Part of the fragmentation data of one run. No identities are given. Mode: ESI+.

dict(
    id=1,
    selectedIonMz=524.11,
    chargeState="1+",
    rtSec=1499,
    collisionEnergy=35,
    mz_values=np.array([347.07, 348.06]),
    intensity_values=np.array([1000, 896])
)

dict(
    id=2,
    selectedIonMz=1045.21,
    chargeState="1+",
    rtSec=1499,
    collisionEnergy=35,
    mz_values=np.array([526.55, 856.42]),
    intensity_values=np.array([840, 1000])
)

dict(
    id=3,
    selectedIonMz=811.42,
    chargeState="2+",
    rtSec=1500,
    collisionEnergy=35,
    mz_values=np.array([308.23, 439.18, 456.19, 538.25, 666.09, 666.98, 680.05, 680.85, 681.50, 722.31, 722.98, 727.64, 736.55, 737.53, 787.95, 788.56, 793.10, 794.09, 994.35, 995.32, 1065.37, 1066.40, 1164.45, 1165.45, 1166.45, 1221.46, 1222.49, 1223.56]),
    intensity_values=np.array([33, 20, 26, 25, 197, 43, 677, 77, 33, 78, 104, 70, 1000, 142, 120, 62, 86, 47, 41, 34, 88, 59, 201, 122, 43, 97, 96, 21])
)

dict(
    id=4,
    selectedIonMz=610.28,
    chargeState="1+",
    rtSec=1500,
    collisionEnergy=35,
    mz_values=np.array([174.23, 192.15, 195.11, 196.21, 224.17, 236.16, 322.26, 336.20, 337.37, 348.11, 365.23, 366.22, 368.15, 369.17, 380.28, 397.18, 398.19, 413.24, 434.25, 435.43, 436.21, 437.28, 448.19, 449.23, 577.23, 578.31, 591.17, 592.22]),
    intensity_values=np.array([32, 24, 156, 21, 20, 84, 13, 16, 16, 23, 152, 47, 113, 28, 14, 985, 229, 16, 20, 16, 115, 18, 1000, 210, 218, 74, 19, 29])
)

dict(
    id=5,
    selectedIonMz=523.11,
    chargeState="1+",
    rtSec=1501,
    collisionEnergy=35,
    mz_values=np.array([347.08]),
    intensity_values=np.array([1000])
)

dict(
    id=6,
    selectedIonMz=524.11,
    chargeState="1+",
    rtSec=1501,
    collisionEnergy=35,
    mz_values=np.array([347.08, 348.06]),
    intensity_values=np.array([790, 1000])
)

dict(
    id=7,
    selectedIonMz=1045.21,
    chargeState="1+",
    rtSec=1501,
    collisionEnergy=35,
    mz_values=np.array([426.36, 648.58, 780.64, 817.31, 868.10]),
    intensity_values=np.array([413, 818, 861, 1000, 559])
)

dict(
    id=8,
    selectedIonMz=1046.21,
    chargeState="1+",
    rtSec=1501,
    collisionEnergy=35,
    mz_values=np.array([412.38, 454.86, 488.84, 622.46, 644.44, 849.44, 869.61, 1027.86]),
    intensity_values=np.array([194, 227, 395, 359, 696, 1000, 278, 244])
)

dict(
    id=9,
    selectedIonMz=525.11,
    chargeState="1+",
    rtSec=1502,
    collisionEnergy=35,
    mz_values=np.array([347.11, 348.13, 349.12]),
    intensity_values=np.array([584, 1000, 679])
)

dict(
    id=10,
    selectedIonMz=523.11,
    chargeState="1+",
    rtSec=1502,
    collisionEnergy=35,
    mz_values=np.array([347.10]),
    intensity_values=np.array([1000])
)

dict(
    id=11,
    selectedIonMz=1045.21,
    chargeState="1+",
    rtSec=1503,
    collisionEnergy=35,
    mz_values=np.array([828.11, 930.97]),
    intensity_values=np.array([436, 1000])
)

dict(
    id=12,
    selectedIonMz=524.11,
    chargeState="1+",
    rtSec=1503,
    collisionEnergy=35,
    mz_values=np.array([347.15, 348.12]),
    intensity_values=np.array([911, 1000])
)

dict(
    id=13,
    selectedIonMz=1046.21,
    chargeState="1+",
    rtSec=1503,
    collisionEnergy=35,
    mz_values=np.array([350.34, 648.36, 653.52, 660.62, 709.36, 719.88, 1018.62]),
    intensity_values=np.array([244, 459, 1000, 172, 388, 171, 189])
)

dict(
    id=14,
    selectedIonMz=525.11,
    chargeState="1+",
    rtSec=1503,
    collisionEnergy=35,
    mz_values=np.array([347.13, 348.14, 349.12]),
    intensity_values=np.array([551, 1000, 647])
)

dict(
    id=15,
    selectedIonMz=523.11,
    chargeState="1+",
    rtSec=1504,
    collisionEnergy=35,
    mz_values=np.array([347.06]),
    intensity_values=np.array([1000])
)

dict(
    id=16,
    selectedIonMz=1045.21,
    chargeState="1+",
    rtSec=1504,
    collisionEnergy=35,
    mz_values=np.array([354.18, 868.93]),
    intensity_values=np.array([816, 1000])
)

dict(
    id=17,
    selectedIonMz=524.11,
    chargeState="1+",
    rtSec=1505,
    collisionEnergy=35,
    mz_values=np.array([347.10, 348.09]),
    intensity_values=np.array([1000, 711])
)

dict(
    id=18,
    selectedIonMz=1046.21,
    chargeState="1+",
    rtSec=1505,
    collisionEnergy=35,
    mz_values=np.array([496.09, 996.05, 1027.44]),
    intensity_values=np.array([283, 1000, 257])
)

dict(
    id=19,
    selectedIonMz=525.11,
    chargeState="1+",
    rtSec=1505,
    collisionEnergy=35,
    mz_values=np.array([347.15, 348.16, 349.12]),
    intensity_values=np.array([602, 732, 1000])
)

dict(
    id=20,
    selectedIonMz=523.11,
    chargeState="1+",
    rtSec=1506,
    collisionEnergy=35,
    mz_values=np.array([347.08]),
    intensity_values=np.array([1000])
)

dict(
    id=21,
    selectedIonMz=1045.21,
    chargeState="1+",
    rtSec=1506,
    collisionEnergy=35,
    mz_values=np.array([718.24]),
    intensity_values=np.array([1000])
)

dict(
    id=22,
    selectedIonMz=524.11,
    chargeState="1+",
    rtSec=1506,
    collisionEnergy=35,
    mz_values=np.array([347.12, 348.11]),
    intensity_values=np.array([875, 1000])
)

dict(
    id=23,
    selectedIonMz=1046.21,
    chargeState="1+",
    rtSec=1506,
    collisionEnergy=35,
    mz_values=np.array([601.26, 651.49, 687.91, 791.54, 852.55, 865.18]),
    intensity_values=np.array([633, 357, 1000, 654, 586, 625])
)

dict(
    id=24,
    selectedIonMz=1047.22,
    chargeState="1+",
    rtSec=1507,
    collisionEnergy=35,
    mz_values=np.array([612.24, 678.57, 697.77, 873.11, 898.18, 945.44, 1014.92]),
    intensity_values=np.array([655, 473, 1000, 161, 595, 286, 473])
)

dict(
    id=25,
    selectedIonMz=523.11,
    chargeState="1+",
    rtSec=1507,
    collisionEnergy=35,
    mz_values=np.array([347.06]),
    intensity_values=np.array([1000])
)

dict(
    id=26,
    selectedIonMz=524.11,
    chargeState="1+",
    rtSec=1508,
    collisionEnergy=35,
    mz_values=np.array([347.14, 348.11]),
    intensity_values=np.array([874, 1000])
)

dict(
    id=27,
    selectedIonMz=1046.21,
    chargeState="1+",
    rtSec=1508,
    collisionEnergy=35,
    mz_values=np.array([627.49, 652.14, 679.20, 1014.14]),
    intensity_values=np.array([246, 126, 274, 1000])
)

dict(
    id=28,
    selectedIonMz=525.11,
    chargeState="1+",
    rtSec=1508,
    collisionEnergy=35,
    mz_values=np.array([347.07, 348.09, 349.06]),
    intensity_values=np.array([519, 562, 1000])
)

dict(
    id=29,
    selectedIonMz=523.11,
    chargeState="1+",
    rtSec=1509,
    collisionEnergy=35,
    mz_values=np.array([347.04]),
    intensity_values=np.array([1000])
)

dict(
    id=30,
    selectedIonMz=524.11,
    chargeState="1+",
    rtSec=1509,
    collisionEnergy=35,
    mz_values=np.array([347.07, 348.10]),
    intensity_values=np.array([1000, 934])
)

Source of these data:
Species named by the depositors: Spinacia oleracea
Instrument: LTQ-FT (Thermo Fisher Scientific)
This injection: cultivar: Kurohaminstarland; organism: Spinacia oleracea; treatment: UV cut film; tissue: leaf
Repository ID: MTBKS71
